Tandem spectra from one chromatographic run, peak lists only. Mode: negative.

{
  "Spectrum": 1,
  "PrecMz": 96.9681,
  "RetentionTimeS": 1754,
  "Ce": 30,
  "peaks": [[78.957, 1.000], [79.956, 0.102]]
}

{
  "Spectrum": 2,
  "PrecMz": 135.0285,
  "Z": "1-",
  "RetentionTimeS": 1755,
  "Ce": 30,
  "peaks": [[107.035, 1.000], [135.030, 0.982]]
}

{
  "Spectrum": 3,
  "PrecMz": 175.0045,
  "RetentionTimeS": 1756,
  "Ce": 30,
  "peaks": [[72.992, 0.138], [75.007, 0.050], [100.007, 0.198], [101.004, 0.448], [117.035, 0.035], [118.965, 0.072], [131.014, 0.054], [145.029, 0.152], [146.026, 0.318], [146.959, 1.000]]
}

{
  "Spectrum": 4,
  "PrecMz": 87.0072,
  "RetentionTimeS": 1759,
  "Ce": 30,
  "peaks": [[71.951, 0.422], [72.645, 0.508], [87.007, 1.000]]
}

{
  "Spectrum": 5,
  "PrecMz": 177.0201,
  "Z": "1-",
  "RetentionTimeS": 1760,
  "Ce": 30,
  "peaks": [[78.958, 0.116], [100.008, 0.126], [101.004, 1.000], [131.014, 0.053], [133.029, 0.171], [141.867, 0.073], [146.026, 0.409], [158.925, 0.034], [175.004, 0.175], [177.019, 0.102]]
}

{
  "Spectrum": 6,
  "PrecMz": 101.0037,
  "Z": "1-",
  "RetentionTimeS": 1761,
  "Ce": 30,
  "peaks": [[72.154, 0.089], [83.633, 0.065], [101.004, 1.000]]
}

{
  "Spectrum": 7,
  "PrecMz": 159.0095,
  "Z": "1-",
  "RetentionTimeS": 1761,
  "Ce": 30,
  "peaks": [[71.930, 0.009], [100.007, 0.061], [101.004, 0.189], [102.988, 0.012], [114.987, 0.022], [116.927, 0.013], [124.928, 0.010], [130.982, 0.047], [159.010, 1.000]]
}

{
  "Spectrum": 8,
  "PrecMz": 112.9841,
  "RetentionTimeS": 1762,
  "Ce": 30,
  "peaks": [[68.994, 1.000], [105.910, 0.020], [112.985, 0.052]]
}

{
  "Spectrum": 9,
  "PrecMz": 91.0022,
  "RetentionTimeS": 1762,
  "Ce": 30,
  "peaks": [[54.753, 0.762], [72.489, 0.784], [72.992, 1.000]]
}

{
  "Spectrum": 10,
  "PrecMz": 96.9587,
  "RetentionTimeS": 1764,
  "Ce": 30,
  "peaks": [[71.647, 0.012], [78.957, 0.355], [79.956, 0.023], [96.958, 1.000]]
}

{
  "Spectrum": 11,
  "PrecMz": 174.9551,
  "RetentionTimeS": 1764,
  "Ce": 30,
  "peaks": [[72.992, 0.170], [75.007, 0.088], [100.008, 0.194], [101.004, 0.452], [117.035, 0.039], [118.965, 0.105], [131.014, 0.098], [145.029, 0.194], [146.026, 0.304], [146.959, 1.000]]
}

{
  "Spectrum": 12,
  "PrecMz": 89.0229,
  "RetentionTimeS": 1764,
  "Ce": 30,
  "peaks": [[59.012, 0.081], [60.992, 0.105], [72.992, 0.112], [74.921, 0.055], [89.023, 1.000]]
}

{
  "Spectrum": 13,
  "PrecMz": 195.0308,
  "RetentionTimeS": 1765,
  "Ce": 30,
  "peaks": [[89.003, 0.045], [130.991, 0.046], [160.840, 1.000]]
}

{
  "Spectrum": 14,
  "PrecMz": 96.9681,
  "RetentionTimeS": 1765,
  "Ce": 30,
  "peaks": [[57.891, 0.022], [72.918, 0.028], [78.957, 1.000], [79.956, 0.141]]
}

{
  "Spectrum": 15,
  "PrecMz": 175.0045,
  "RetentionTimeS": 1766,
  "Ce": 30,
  "peaks": [[72.992, 0.153], [75.008, 0.069], [100.007, 0.207], [101.004, 0.447], [118.965, 0.088], [131.015, 0.051], [132.034, 0.033], [145.029, 0.177], [146.026, 0.398], [146.959, 1.000]]
}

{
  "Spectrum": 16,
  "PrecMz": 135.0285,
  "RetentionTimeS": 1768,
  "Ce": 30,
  "peaks": [[52.034, 0.388], [107.035, 0.468], [135.030, 1.000]]
}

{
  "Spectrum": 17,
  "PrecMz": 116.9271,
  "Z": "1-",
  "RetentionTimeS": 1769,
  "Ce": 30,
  "peaks": [[72.044, 0.061], [73.028, 0.060], [81.880, 0.054], [99.924, 0.176], [116.927, 1.000]]
}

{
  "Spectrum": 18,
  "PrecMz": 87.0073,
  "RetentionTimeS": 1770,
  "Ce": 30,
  "peaks": [[62.928, 0.335], [76.166, 0.307], [77.197, 0.344], [80.758, 0.329], [87.007, 1.000]]
}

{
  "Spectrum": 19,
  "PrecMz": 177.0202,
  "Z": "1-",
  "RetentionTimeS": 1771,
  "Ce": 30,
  "peaks": [[78.957, 0.114], [100.008, 0.132], [101.004, 1.000], [131.014, 0.058], [133.031, 0.177], [141.867, 0.060], [146.026, 0.364], [174.009, 0.035], [175.004, 0.191], [177.020, 0.085]]
}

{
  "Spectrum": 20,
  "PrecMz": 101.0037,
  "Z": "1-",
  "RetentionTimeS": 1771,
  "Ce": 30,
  "peaks": [[63.315, 0.076], [72.155, 0.128], [101.004, 1.000]]
}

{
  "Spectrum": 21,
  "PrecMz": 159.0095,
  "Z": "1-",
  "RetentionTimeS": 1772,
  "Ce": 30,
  "peaks": [[71.929, 0.013], [75.964, 0.008], [100.008, 0.065], [101.004, 0.184], [102.987, 0.012], [114.987, 0.015], [116.002, 0.015], [116.927, 0.009], [130.983, 0.057], [159.010, 1.000]]
}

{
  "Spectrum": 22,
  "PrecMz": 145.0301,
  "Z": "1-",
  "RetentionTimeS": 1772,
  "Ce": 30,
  "peaks": [[62.973, 0.077], [87.024, 0.259], [101.004, 0.314], [145.030, 1.000]]
}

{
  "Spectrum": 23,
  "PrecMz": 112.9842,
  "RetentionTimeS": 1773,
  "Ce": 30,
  "peaks": [[68.994, 1.000], [72.494, 0.022], [112.984, 0.041]]
}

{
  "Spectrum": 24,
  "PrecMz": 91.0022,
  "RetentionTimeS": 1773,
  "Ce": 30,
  "peaks": [[53.698, 0.755], [55.937, 0.705], [58.331, 0.658], [59.477, 0.634], [72.992, 1.000]]
}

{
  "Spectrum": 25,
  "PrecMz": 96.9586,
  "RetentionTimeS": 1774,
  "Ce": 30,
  "peaks": [[72.283, 0.011], [78.957, 0.385], [79.956, 0.047], [96.958, 1.000]]
}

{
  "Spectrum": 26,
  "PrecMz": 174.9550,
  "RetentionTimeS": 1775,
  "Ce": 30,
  "peaks": [[72.992, 0.172], [75.007, 0.081], [100.007, 0.208], [101.004, 0.399], [117.034, 0.053], [118.965, 0.086], [131.014, 0.060], [145.029, 0.198], [146.026, 0.278], [146.959, 1.000]]
}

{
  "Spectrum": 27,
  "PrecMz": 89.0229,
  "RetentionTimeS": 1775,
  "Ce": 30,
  "peaks": [[59.012, 0.117], [60.992, 0.134], [72.992, 0.134], [89.023, 1.000]]
}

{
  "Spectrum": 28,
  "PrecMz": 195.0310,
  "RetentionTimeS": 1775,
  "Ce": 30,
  "peaks": [[89.003, 0.048], [130.991, 0.050], [158.847, 0.021], [160.840, 1.000]]
}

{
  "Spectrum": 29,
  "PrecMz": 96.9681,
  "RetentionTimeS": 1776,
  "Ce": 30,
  "peaks": [[71.303, 0.054], [78.957, 1.000], [79.956, 0.116]]
}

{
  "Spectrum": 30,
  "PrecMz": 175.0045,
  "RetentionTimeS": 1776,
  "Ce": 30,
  "peaks": [[72.992, 0.174], [75.007, 0.089], [100.007, 0.200], [101.004, 0.400], [117.035, 0.030], [118.965, 0.093], [131.014, 0.061], [145.029, 0.191], [146.026, 0.385], [146.959, 1.000]]
}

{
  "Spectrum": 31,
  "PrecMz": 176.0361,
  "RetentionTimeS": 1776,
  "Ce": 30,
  "peaks": [[75.007, 0.050], [78.957, 0.110], [100.008, 0.254], [101.004, 1.000], [131.015, 0.069], [133.031, 0.123], [145.029, 0.080], [146.026, 0.755], [146.961, 0.114], [176.034, 0.104]]
}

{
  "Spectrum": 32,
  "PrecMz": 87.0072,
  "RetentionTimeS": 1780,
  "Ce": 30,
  "peaks": [[53.545, 0.650], [54.688, 0.605], [60.908, 0.590], [70.303, 0.622], [72.646, 0.673], [82.940, 0.642], [87.007, 1.000]]
}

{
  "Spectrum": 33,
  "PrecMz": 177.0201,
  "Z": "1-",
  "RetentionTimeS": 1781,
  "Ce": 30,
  "peaks": [[78.957, 0.110], [100.008, 0.098], [101.004, 1.000], [131.015, 0.068], [133.030, 0.129], [141.867, 0.072], [146.026, 0.414], [158.925, 0.053], [175.004, 0.154], [177.020, 0.073]]
}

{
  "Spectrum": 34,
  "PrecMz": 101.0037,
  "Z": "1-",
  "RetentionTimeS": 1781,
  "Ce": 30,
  "peaks": [[55.480, 0.081], [62.667, 0.073], [72.157, 0.103], [76.012, 0.069], [89.338, 0.073], [101.003, 1.000]]
}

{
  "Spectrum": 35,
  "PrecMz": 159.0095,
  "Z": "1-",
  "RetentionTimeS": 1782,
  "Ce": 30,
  "peaks": [[59.894, 0.011], [62.934, 0.009], [71.930, 0.013], [100.008, 0.058], [101.004, 0.192], [102.988, 0.019], [114.987, 0.025], [116.002, 0.014], [130.983, 0.049], [159.010, 1.000]]
}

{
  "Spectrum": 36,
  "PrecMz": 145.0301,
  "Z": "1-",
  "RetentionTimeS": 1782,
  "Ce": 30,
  "peaks": [[58.292, 0.092], [71.234, 0.170], [86.350, 0.080], [87.024, 0.359], [101.004, 0.294], [111.826, 0.082], [145.030, 1.000]]
}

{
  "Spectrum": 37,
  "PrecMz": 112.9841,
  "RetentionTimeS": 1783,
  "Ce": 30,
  "peaks": [[68.994, 1.000], [112.985, 0.060]]
}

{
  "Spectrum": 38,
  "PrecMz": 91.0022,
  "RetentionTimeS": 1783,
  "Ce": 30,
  "peaks": [[51.452, 1.000]]
}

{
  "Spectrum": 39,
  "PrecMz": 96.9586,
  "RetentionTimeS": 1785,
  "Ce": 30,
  "peaks": [[78.957, 0.350], [79.956, 0.036], [96.958, 1.000]]
}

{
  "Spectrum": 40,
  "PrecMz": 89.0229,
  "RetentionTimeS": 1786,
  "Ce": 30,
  "peaks": [[59.012, 0.091], [60.992, 0.178], [71.934, 0.083], [89.023, 1.000]]
}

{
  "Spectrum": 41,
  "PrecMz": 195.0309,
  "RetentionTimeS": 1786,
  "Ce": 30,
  "peaks": [[89.003, 0.037], [130.991, 0.053], [160.840, 1.000]]
}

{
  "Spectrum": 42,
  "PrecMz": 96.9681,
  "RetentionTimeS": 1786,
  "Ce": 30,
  "peaks": [[72.918, 0.020], [78.957, 1.000], [79.956, 0.111]]
}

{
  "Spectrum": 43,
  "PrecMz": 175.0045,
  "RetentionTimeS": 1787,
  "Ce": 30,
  "peaks": [[72.992, 0.150], [75.007, 0.060], [100.007, 0.188], [101.004, 0.371], [117.035, 0.041], [118.965, 0.071], [131.014, 0.042], [145.029, 0.172], [146.026, 0.365], [146.959, 1.000]]
}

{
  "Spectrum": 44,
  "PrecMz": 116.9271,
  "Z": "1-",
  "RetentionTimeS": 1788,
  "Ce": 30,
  "peaks": [[73.028, 0.056], [99.924, 0.178], [116.927, 1.000]]
}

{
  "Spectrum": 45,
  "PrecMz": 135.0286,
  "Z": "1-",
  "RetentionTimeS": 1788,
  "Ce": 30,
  "peaks": [[72.916, 1.000], [75.007, 0.848], [107.035, 0.868]]
}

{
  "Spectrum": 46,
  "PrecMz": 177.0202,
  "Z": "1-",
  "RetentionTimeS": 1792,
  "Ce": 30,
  "peaks": [[78.957, 0.143], [92.995, 0.047], [100.008, 0.107], [101.004, 1.000], [131.015, 0.067], [133.029, 0.168], [141.867, 0.068], [146.026, 0.419], [175.004, 0.173], [177.019, 0.086]]
}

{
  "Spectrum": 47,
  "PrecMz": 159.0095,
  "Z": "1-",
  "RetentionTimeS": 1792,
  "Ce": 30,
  "peaks": [[63.953, 0.008], [91.925, 0.009], [100.007, 0.040], [101.004, 0.171], [115.019, 0.015], [116.002, 0.012], [130.982, 0.045], [159.010, 1.000]]
}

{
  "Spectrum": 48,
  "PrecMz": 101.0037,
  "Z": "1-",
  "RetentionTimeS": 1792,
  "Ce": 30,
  "peaks": [[72.918, 0.108], [97.905, 0.071], [101.004, 1.000]]
}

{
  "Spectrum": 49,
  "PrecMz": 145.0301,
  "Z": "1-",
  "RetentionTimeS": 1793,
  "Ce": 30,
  "peaks": [[79.885, 0.096], [87.024, 0.379], [100.007, 0.139], [101.004, 0.367], [110.142, 0.113], [145.030, 1.000]]
}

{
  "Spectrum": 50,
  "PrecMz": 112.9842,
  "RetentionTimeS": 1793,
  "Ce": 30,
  "peaks": [[68.994, 1.000], [71.836, 0.032], [112.985, 0.041]]
}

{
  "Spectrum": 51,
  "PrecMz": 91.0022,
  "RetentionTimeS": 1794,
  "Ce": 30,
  "peaks": [[56.507, 0.765], [72.044, 1.000]]
}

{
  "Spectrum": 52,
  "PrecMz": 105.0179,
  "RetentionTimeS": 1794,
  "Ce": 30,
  "peaks": [[59.012, 0.159], [72.992, 0.707], [75.007, 0.151], [101.987, 0.042], [105.018, 1.000]]
}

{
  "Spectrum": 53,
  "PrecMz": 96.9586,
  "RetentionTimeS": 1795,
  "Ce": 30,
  "peaks": [[78.957, 0.357], [79.956, 0.049], [96.958, 1.000]]
}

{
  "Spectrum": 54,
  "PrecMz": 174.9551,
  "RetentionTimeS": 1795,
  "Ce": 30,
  "peaks": [[72.992, 0.251], [75.007, 0.086], [100.007, 0.216], [101.004, 0.443], [117.035, 0.053], [118.965, 0.122], [131.014, 0.055], [145.029, 0.189], [146.026, 0.328], [146.959, 1.000]]
}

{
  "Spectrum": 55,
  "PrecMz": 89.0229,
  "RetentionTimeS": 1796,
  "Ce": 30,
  "peaks": [[59.012, 0.112], [60.992, 0.104], [72.992, 0.097], [89.023, 1.000]]
}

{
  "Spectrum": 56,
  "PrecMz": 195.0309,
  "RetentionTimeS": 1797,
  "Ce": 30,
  "peaks": [[61.009, 0.030], [89.003, 0.038], [116.999, 0.027], [130.991, 0.048], [160.840, 1.000]]
}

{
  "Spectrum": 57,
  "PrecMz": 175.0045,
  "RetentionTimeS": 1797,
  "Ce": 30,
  "peaks": [[72.992, 0.176], [75.008, 0.076], [100.007, 0.170], [101.004, 0.447], [118.965, 0.073], [131.015, 0.057], [132.034, 0.039], [145.029, 0.167], [146.026, 0.394], [146.959, 1.000]]
}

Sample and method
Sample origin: Homo sapiens
Instrument: Agilent 6545 QTOF
Material: breast cancer cells
Strain: MDA-MB-231
Genotype: KDM2B knockdown (shKDM2B)
Extract: 80% methanol
Sample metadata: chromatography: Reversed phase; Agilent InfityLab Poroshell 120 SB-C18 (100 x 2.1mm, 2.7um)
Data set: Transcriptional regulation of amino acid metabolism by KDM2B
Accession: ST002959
